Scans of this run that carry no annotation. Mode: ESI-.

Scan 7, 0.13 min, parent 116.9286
mz,intensity
116.9290,77
100.9260,100

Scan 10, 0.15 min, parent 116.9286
mz,intensity
116.9287,100

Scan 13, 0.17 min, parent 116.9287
mz,intensity
116.9282,100
100.9272,56

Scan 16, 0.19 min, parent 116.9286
mz,intensity
116.9292,100
100.9266,30

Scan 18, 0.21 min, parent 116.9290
mz,intensity
116.9276,100
100.9271,82

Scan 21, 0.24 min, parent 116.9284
mz,intensity
116.9281,100
100.9253,28

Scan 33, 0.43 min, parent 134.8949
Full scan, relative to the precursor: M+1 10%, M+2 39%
mz,intensity
134.8937,100

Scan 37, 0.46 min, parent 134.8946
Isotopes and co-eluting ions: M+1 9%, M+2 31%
mz,intensity
134.8948,100

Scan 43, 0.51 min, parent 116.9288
mz,intensity
116.9293,100

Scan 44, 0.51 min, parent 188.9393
mz,intensity
126.9050,100

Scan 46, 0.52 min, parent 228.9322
mz,intensity
188.9400,100
122.9685,19

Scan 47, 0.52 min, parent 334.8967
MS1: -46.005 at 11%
mz,intensity
294.9034,100

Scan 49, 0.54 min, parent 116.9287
mz,intensity
116.9295,100
100.9267,33

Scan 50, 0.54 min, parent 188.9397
mz,intensity
126.9045,100

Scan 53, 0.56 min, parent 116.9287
mz,intensity
116.9284,100

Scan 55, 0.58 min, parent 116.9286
mz,intensity
116.9286,100
100.9261,21

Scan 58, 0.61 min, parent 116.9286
mz,intensity
116.9287,100
100.9272,14

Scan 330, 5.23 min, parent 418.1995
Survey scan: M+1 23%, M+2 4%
mz,intensity
418.1970,69
345.8813,34
334.8987,38
201.1181,49
190.0985,100
163.0892,42

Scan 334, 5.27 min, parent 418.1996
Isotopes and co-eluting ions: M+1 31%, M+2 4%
mz,intensity
418.1966,95
321.0756,28
294.8992,26
201.1139,36
190.0973,100
148.0592,34
116.9294,26

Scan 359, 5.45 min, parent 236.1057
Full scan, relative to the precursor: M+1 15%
mz,intensity
192.1165,100
177.0909,78

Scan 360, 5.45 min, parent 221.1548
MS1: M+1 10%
mz,intensity
221.1539,100

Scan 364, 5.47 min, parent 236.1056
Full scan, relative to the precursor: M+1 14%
mz,intensity
192.1189,100
182.9162,53
177.0958,86

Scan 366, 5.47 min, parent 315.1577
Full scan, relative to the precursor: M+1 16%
mz,intensity
220.1478,100

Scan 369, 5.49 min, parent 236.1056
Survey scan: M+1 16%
mz,intensity
236.1036,77
200.8955,65
192.1120,100
177.0906,63
116.9296,85

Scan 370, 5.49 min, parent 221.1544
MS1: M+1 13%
mz,intensity
221.1522,100
205.1245,50
178.9018,41
139.8364,36

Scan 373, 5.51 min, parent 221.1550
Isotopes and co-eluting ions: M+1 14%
mz,intensity
221.1531,100
205.1172,40
182.9205,40
138.9131,45

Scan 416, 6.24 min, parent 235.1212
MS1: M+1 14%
mz,intensity
235.1223,62
218.0934,30
217.1103,32
177.0898,100

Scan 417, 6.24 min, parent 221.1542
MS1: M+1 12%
mz,intensity
221.1551,100
156.9452,27

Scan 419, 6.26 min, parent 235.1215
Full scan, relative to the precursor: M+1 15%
mz,intensity
235.1224,100
177.0915,67

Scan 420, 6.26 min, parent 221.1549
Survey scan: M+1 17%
mz,intensity
221.1537,100
205.1237,25

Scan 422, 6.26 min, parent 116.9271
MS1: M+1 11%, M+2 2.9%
mz,intensity
116.9298,100
100.9234,38

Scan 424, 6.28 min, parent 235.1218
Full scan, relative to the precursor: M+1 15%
mz,intensity
220.1027,29
218.0986,35
217.0867,22
177.0923,100

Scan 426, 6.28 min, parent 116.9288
mz,intensity
116.9287,100
100.9258,33
100.1572,16

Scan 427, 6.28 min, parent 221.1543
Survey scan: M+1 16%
mz,intensity
221.1550,100
182.9243,22
138.9109,35

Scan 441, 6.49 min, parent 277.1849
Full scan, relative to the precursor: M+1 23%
mz,intensity
277.1859,100

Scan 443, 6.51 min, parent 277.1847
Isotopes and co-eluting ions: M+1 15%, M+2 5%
mz,intensity
277.1860,100

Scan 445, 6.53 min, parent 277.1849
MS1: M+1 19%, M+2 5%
mz,intensity
277.1859,100

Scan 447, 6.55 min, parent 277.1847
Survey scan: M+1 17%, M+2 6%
mz,intensity
277.1844,100

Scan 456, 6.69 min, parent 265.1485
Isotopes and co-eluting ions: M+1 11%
mz,intensity
265.1485,100

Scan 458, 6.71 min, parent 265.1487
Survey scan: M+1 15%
mz,intensity
265.1499,100
224.9095,88

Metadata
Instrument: Bruker timsTOF
Run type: blank
Title: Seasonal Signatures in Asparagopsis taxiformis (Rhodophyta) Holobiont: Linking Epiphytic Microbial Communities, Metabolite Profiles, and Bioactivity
